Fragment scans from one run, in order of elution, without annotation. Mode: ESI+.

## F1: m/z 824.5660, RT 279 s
[184.073,18.8%] [547.466,10.2%] [621.310,8.2%] [638.336,3.2%] [703.308,3.8%] [704.301,28.4%] [720.307,3.5%] [764.358,9.5%]
[806.564,63.1%] [824.576,100.0%]

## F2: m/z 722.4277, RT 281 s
[102.129,41.2%] [509.184,5.6%] [565.247,4.2%] [621.308,70.9%] [722.424,100.0%]

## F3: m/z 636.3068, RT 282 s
[335.178,34.8%] [337.165,46.6%] [509.194,42.9%] [522.924,7.3%] [565.254,82.9%] [619.151,47.3%] [619.282,67.1%] [619.302,94.7%]
[621.309,55.3%] [621.342,15.8%] [636.315,100.0%]

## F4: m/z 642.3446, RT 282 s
[512.195,10.5%] [513.197,10.9%] [568.255,4.9%] [569.260,12.4%] [624.321,5.8%] [625.322,100.0%] [642.349,21.2%]

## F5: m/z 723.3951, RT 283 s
[101.109,4.1%] [102.129,100.0%] [103.087,4.3%] [103.132,18.8%] [510.194,4.8%] [621.308,13.9%] [622.311,83.4%]

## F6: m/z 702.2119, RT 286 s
[184.073,12.2%] [223.064,11.2%] [266.999,9.9%] [281.051,14.6%] [297.082,8.0%] [341.018,21.5%] [355.070,52.8%] [371.101,50.0%]
[429.088,37.3%] [445.119,35.8%] [643.293,5.4%] [644.294,23.2%] [667.175,11.3%] [702.211,100.0%]

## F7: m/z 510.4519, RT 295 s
[88.114,88.0%] [423.204,4.4%] [423.345,23.4%] [423.375,4.9%] [451.447,4.0%] [475.458,8.1%] [492.321,3.5%] [493.314,3.5%]
[493.466,10.0%] [510.452,100.0%]

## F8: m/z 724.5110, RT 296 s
[100.113,2.7%] [102.129,1.9%] [103.131,0.9%] [385.285,0.8%] [484.287,0.6%] [621.314,1.0%] [625.413,3.9%] [625.430,2.2%]
[665.497,3.7%] [680.325,1.0%] [683.239,12.7%] [707.405,2.1%] [709.494,1.2%] [724.515,100.0%]

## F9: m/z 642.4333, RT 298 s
[105.071,8.5%] [385.297,10.2%] [505.341,8.1%] [513.189,4.1%] [519.346,4.1%] [584.338,5.2%] [601.444,10.9%] [625.299,5.4%]
[625.328,7.5%] [625.413,100.0%] [642.441,54.0%]

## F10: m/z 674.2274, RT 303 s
[557.158,4.6%] [614.179,60.5%] [616.175,100.0%] [674.229,20.9%]

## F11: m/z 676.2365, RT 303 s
[184.073,100.0%] [185.076,20.3%] [616.175,84.8%] [658.532,4.2%]

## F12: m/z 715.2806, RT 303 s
[616.174,100.0%] [656.422,4.4%] [715.279,10.3%]

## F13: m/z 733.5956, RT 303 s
[184.073,28.5%] [675.542,100.0%] [733.593,18.2%]

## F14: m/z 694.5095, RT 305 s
[280.262,2.8%] [445.369,2.3%] [448.785,4.0%] [474.467,6.6%] [492.477,5.5%] [579.537,51.4%] [616.182,3.8%] [654.426,3.3%]
[664.974,8.3%] [694.519,100.0%]

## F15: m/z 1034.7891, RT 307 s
[368.427,11.0%] [413.260,24.7%] [414.273,22.4%] [616.128,6.4%] [616.174,78.8%] [638.445,20.2%] [643.267,6.5%] [643.319,8.7%]
[644.298,25.4%] [697.521,100.0%] [698.541,20.4%] [1034.797,26.2%]

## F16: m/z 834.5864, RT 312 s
[184.073,7.0%] [363.291,6.9%] [492.476,22.8%] [649.518,100.0%] [776.580,9.5%] [816.587,19.3%]

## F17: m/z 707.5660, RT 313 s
[494.488,1.6%] [500.479,1.4%] [518.496,1.1%] [524.499,12.0%] [648.492,24.3%] [707.565,100.0%]

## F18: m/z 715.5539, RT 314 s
[184.072,4.4%] [524.498,7.1%] [540.479,9.3%] [557.168,5.8%] [616.173,100.0%] [648.499,14.3%] [664.455,4.1%] [664.485,4.2%]
[707.565,38.8%] [715.555,29.4%]

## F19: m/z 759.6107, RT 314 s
[184.073,24.9%] [701.559,100.0%] [759.606,20.4%]

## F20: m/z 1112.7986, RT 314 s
[664.447,4.7%] [664.471,8.1%] [701.541,5.2%] [702.547,4.1%] [713.052,4.2%] [721.418,5.0%] [723.540,77.4%] [724.552,30.6%]
[725.566,5.9%] [1052.262,5.2%] [1081.806,20.3%] [1082.305,10.9%] [1082.801,5.0%] [1112.806,100.0%]

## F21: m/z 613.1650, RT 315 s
[207.038,19.1%] [223.066,29.4%] [224.067,13.5%] [266.999,14.6%] [281.051,100.0%] [282.051,97.0%] [297.083,43.3%] [297.104,10.6%]
[298.084,43.8%] [355.071,71.1%] [356.072,87.3%] [372.093,9.5%] [596.140,41.9%] [613.162,96.8%]

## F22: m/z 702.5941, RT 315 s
[125.001,4.2%] [184.074,100.0%] [185.077,33.4%] [684.551,8.0%]

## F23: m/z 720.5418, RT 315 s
[184.074,4.4%] [616.177,4.6%] [621.346,100.0%] [720.532,52.0%]

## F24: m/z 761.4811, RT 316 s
[184.074,27.6%] [185.079,7.1%] [219.175,43.8%] [614.182,26.2%] [616.180,57.9%] [632.333,13.6%] [688.391,23.2%] [702.558,15.7%]
[703.566,100.0%] [723.540,8.5%] [731.528,5.5%] [744.454,9.2%] [761.488,48.0%]

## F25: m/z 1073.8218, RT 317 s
[540.479,4.0%] [664.459,17.4%] [723.544,95.3%] [724.539,10.9%] [1073.814,100.0%]

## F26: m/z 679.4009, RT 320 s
[59.064,34.4%] [184.073,65.9%] [185.077,19.9%] [186.080,10.4%] [618.166,5.3%] [618.188,11.3%] [619.183,100.0%] [621.348,25.3%]

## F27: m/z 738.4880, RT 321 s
[88.114,7.2%] [159.029,1.4%] [184.068,1.2%] [245.229,0.9%] [263.239,1.6%] [281.246,2.1%] [421.256,2.0%] [423.282,1.5%]
[545.497,2.8%] [620.198,2.5%] [651.390,1.0%] [703.509,4.2%] [721.521,20.0%] [738.482,100.0%]

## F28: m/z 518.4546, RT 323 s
[88.113,32.6%] [100.115,3.2%] [167.072,3.4%] [207.094,4.0%] [413.338,2.8%] [419.358,7.7%] [431.351,33.7%] [459.327,3.0%]
[486.367,1.8%] [518.456,100.0%]

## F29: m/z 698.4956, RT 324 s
[119.087,10.5%] [413.336,4.0%] [498.145,3.6%] [515.497,3.1%] [519.359,2.9%] [521.145,4.5%] [535.178,5.0%] [594.157,7.1%]
[594.180,8.1%] [638.160,62.3%] [639.505,2.7%] [653.445,35.4%] [656.174,5.3%] [698.502,100.0%]

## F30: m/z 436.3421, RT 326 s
[71.089,2.6%] [113.134,4.4%] [149.023,55.6%] [167.031,11.2%] [261.149,5.2%] [279.158,10.8%] [391.284,60.8%] [419.324,2.4%]
[436.343,100.0%]

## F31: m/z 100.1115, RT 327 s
[53.041,5.0%] [55.058,100.0%] [83.087,68.9%] [100.114,84.1%]

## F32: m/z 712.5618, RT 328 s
[528.475,10.2%] [529.478,45.9%] [652.140,4.1%] [652.463,6.9%] [653.468,100.0%]

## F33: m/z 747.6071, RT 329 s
[184.074,34.7%] [575.502,2.3%] [689.559,18.6%] [729.591,3.3%] [730.535,1.5%] [747.602,100.0%]

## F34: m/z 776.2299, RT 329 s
[267.000,6.0%] [281.050,14.4%] [341.019,13.2%] [355.068,37.6%] [371.100,36.4%] [429.087,17.3%] [445.120,19.1%] [503.107,13.1%]
[593.455,12.4%] [616.173,14.3%] [617.176,41.4%] [717.441,14.4%] [741.185,10.5%] [776.233,100.0%]

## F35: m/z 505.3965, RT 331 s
[59.063,38.2%] [115.088,2.4%] [165.089,2.9%] [219.176,4.0%] [371.316,1.6%] [405.212,2.1%] [470.371,3.1%] [503.765,2.3%]
[505.401,100.0%]

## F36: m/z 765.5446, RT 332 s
[184.074,22.1%] [576.510,27.9%] [580.535,5.6%] [582.460,26.4%] [616.178,41.7%] [617.177,42.7%] [618.180,100.0%] [624.492,7.8%]
[705.275,6.4%] [706.455,66.4%] [730.545,6.9%] [748.536,10.3%] [752.536,11.6%] [753.523,12.1%]

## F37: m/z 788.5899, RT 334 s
[184.072,14.9%] [730.537,100.0%] [788.591,27.5%]

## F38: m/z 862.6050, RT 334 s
[184.073,11.9%] [585.527,23.5%] [602.520,5.2%] [804.554,100.0%] [845.543,6.2%] [862.605,29.7%]

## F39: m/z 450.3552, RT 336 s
[59.062,100.0%] [60.064,16.8%] [88.113,8.3%] [149.023,6.6%] [349.187,5.1%] [391.276,8.0%]

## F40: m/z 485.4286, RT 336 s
[59.064,21.6%] [100.115,3.8%] [485.432,100.0%]

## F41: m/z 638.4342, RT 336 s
[88.114,19.9%] [335.179,3.0%] [453.123,4.0%] [509.184,12.8%] [565.253,12.9%] [621.309,66.0%] [638.428,100.0%]

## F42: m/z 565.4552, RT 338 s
[59.063,25.6%] [177.089,3.2%] [429.371,26.2%] [489.394,76.0%] [565.459,100.0%]

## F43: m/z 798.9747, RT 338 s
[149.023,13.5%] [184.074,45.9%] [327.282,6.7%] [391.285,16.4%] [392.284,14.6%] [613.517,100.0%] [614.524,29.7%] [615.499,13.7%]

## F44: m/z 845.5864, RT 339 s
[184.073,7.5%] [757.556,16.9%] [758.556,71.6%] [845.586,100.0%]

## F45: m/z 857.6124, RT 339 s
[184.073,13.0%] [578.524,5.6%] [579.525,4.0%] [580.526,8.1%] [756.550,100.0%] [757.553,16.3%] [758.560,7.5%]

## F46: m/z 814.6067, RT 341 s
[184.073,12.3%] [756.553,100.0%] [814.598,20.7%]

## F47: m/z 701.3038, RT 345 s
[184.073,100.0%] [415.325,9.0%]

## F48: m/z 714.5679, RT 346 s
[184.073,35.0%] [542.490,22.9%] [573.485,8.2%] [666.482,35.7%] [703.574,100.0%] [704.578,11.4%]

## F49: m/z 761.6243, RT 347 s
[184.073,25.4%] [703.575,100.0%] [761.626,16.2%]

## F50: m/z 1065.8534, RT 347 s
[184.073,13.3%] [666.485,11.1%] [703.574,100.0%] [704.577,10.0%] [725.557,66.9%] [726.564,6.9%] [1065.847,25.4%]

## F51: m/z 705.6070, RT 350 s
[184.073,100.0%] [185.076,36.9%] [186.078,16.7%] [687.568,4.9%]

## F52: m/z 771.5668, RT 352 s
[184.072,13.8%] [185.077,3.2%] [186.077,2.5%] [488.274,0.8%] [585.511,1.2%] [585.532,0.6%] [744.553,12.9%] [754.532,1.0%]
[756.539,0.8%] [757.548,0.7%] [769.565,1.0%] [771.560,100.0%]

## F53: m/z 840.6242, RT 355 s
[184.073,13.0%] [782.569,100.0%]

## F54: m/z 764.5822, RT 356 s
[184.074,5.1%] [337.275,10.1%] [623.503,100.0%]

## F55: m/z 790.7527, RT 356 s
[184.074,22.9%] [369.353,75.2%] [404.388,27.8%] [605.541,15.0%] [732.554,100.0%]

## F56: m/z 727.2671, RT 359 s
[184.075,4.8%] [522.518,6.7%] [544.507,49.4%] [586.488,18.0%] [668.499,100.0%]

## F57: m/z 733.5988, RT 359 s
[125.001,5.9%] [184.073,100.0%] [185.076,41.5%] [731.211,7.1%]

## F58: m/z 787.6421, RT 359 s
[184.073,55.4%] [185.082,5.1%] [602.534,4.9%] [659.435,5.5%] [668.502,6.2%] [689.460,11.7%] [709.441,4.3%] [727.577,11.7%]
[729.586,100.0%] [770.581,7.4%] [782.565,5.2%]

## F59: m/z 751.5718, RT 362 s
[184.069,0.9%] [390.282,1.3%] [565.514,1.1%] [566.522,11.1%] [568.503,16.7%] [692.498,21.5%] [734.561,1.3%] [751.568,100.0%]

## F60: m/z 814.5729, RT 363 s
[184.072,12.5%] [341.304,4.5%] [342.309,4.6%] [627.535,12.6%] [628.535,22.9%] [629.541,100.0%] [673.520,8.6%] [806.568,98.4%]

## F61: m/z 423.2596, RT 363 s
[163.012,4.6%] [322.168,5.3%] [367.193,100.0%] [368.198,71.7%] [423.264,58.3%]

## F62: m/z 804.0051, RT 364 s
[184.073,100.0%] [185.077,11.7%] [603.529,5.9%] [621.484,15.4%] [745.475,21.6%] [782.566,75.8%] [783.571,93.0%] [784.574,43.8%]

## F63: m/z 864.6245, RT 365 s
[184.073,10.2%] [806.568,100.0%] [864.621,21.0%]

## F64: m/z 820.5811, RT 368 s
[162.955,1.0%] [184.073,17.3%] [338.306,1.1%] [385.275,4.7%] [603.531,1.4%] [637.435,1.2%] [637.462,1.8%] [719.614,0.9%]
[733.559,1.3%] [761.450,22.4%] [762.586,1.6%] [783.567,0.9%] [820.577,100.0%]

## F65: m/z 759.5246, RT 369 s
[86.099,4.5%] [125.000,10.1%] [184.073,100.0%] [184.962,4.9%] [185.075,37.5%] [497.343,4.1%] [757.150,14.7%]

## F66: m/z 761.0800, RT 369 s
[125.000,4.4%] [184.073,100.0%] [185.077,32.5%] [186.078,15.5%]

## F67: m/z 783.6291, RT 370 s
[125.000,7.6%] [184.073,100.0%] [185.076,40.4%] [781.070,9.6%]

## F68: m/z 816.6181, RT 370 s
[184.073,15.3%] [631.555,5.0%] [758.568,100.0%] [816.612,30.3%]

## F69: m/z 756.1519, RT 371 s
[184.073,100.0%] [186.079,5.0%]

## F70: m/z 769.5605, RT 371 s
[184.074,24.7%] [597.483,11.9%] [721.474,14.5%] [758.567,100.0%] [759.572,13.4%] [760.576,4.2%]

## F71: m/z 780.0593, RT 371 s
[146.981,8.9%] [184.073,51.1%] [185.074,6.0%] [575.503,15.9%] [597.484,63.4%] [721.477,87.3%] [758.569,72.3%] [759.574,100.0%]
[760.577,48.4%]

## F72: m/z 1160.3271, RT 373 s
[184.073,7.3%] [597.480,7.8%] [721.474,13.1%] [758.567,59.3%] [759.570,18.9%] [760.567,4.5%] [780.551,100.0%] [781.553,46.3%]
[782.562,34.5%] [804.545,36.5%] [1160.321,92.4%]

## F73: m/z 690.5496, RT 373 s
[184.073,99.5%] [549.487,100.0%] [575.503,78.8%] [673.478,5.1%]

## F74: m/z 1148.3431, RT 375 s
[184.077,15.4%] [579.540,6.1%] [580.535,5.4%] [597.473,6.3%] [746.563,8.2%] [758.572,100.0%] [759.578,7.1%] [765.542,14.1%]
[780.549,93.7%] [781.552,11.7%] [784.579,14.1%] [784.597,5.3%] [785.583,17.2%] [1148.352,30.1%]

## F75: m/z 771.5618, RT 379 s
[184.072,7.1%] [579.534,7.0%] [580.538,40.8%] [581.543,26.1%] [582.543,100.0%] [754.554,12.7%]

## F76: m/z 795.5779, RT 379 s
[184.073,19.8%] [623.501,10.4%] [747.493,12.5%] [784.587,100.0%] [785.585,11.2%] [795.578,44.5%]

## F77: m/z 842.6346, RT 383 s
[184.074,11.8%] [657.571,7.9%] [784.587,100.0%] [842.634,21.3%]

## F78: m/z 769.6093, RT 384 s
[579.535,11.2%] [580.538,100.0%] [752.550,8.0%]

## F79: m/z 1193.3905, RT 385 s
[184.074,6.4%] [758.579,5.0%] [784.588,100.0%] [785.585,8.7%] [793.571,4.2%] [794.580,4.3%] [806.568,9.1%] [808.586,10.2%]
[809.587,5.8%] [810.597,7.1%] [830.552,5.4%]

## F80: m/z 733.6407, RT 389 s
[184.073,100.0%] [185.076,37.1%] [186.077,16.0%] [715.601,6.4%]

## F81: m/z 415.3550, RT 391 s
[123.079,2.9%] [151.075,47.8%] [159.083,2.6%] [162.075,2.1%] [165.090,3.1%] [173.100,2.5%] [177.091,17.5%] [191.105,18.2%]
[205.124,15.0%] [219.143,2.5%] [385.279,11.0%] [387.328,2.9%] [397.308,2.3%] [415.359,100.0%]

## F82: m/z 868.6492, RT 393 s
[184.073,11.1%] [768.588,6.3%] [810.600,100.0%] [868.652,26.7%]

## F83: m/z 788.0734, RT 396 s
[184.072,68.7%] [185.076,13.1%] [186.077,5.3%] [496.341,4.6%] [504.339,9.0%] [505.345,11.3%] [603.522,12.9%] [603.551,5.0%]
[723.483,4.1%] [760.581,100.0%] [761.589,18.2%] [762.591,6.9%] [782.565,32.0%] [783.569,7.5%]

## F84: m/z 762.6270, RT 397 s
[125.000,7.2%] [184.073,100.0%] [185.076,57.9%] [186.078,32.2%] [760.157,9.8%]

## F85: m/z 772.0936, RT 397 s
[184.073,98.8%] [185.075,9.4%] [577.521,4.4%] [599.501,12.7%] [600.504,10.1%] [723.492,17.0%] [724.493,13.6%] [760.583,98.4%]
[761.586,100.0%] [762.587,8.3%]

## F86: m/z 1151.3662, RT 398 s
[184.072,6.7%] [723.494,7.0%] [760.581,88.3%] [761.586,10.7%] [782.565,100.0%] [783.567,12.7%] [1151.364,32.0%]

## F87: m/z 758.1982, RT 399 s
[184.073,100.0%] [185.077,7.2%]

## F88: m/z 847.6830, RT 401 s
[184.073,11.3%] [760.584,100.0%] [789.608,5.0%] [847.683,5.9%]

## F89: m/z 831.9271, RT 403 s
[184.074,74.3%] [185.080,10.2%] [648.577,14.7%] [649.520,21.1%] [744.592,41.1%] [760.586,9.6%] [772.540,13.1%] [773.491,12.6%]
[773.513,14.5%] [786.603,45.2%] [810.602,100.0%] [811.604,85.4%] [812.588,9.9%] [812.610,12.2%]

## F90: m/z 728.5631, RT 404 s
[264.268,34.6%] [282.277,4.1%] [337.275,14.8%] [338.278,24.8%] [339.281,15.3%] [390.276,9.8%] [391.280,13.9%] [392.283,8.4%]
[530.528,10.4%] [548.539,45.0%] [566.551,7.4%] [586.532,5.2%] [587.530,34.8%] [710.591,100.0%]

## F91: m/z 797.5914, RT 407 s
[184.073,32.6%] [185.076,4.3%] [625.515,10.0%] [749.513,12.1%] [786.600,100.0%] [787.601,12.6%] [789.606,4.3%]

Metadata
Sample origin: Homo sapiens
Sample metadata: method: reversed-phase LC-MS, positive mode, QTOF; material: plasma; clinical group: scleroderma, high risk, normal pulmonary pressures; treatment: rest
Title: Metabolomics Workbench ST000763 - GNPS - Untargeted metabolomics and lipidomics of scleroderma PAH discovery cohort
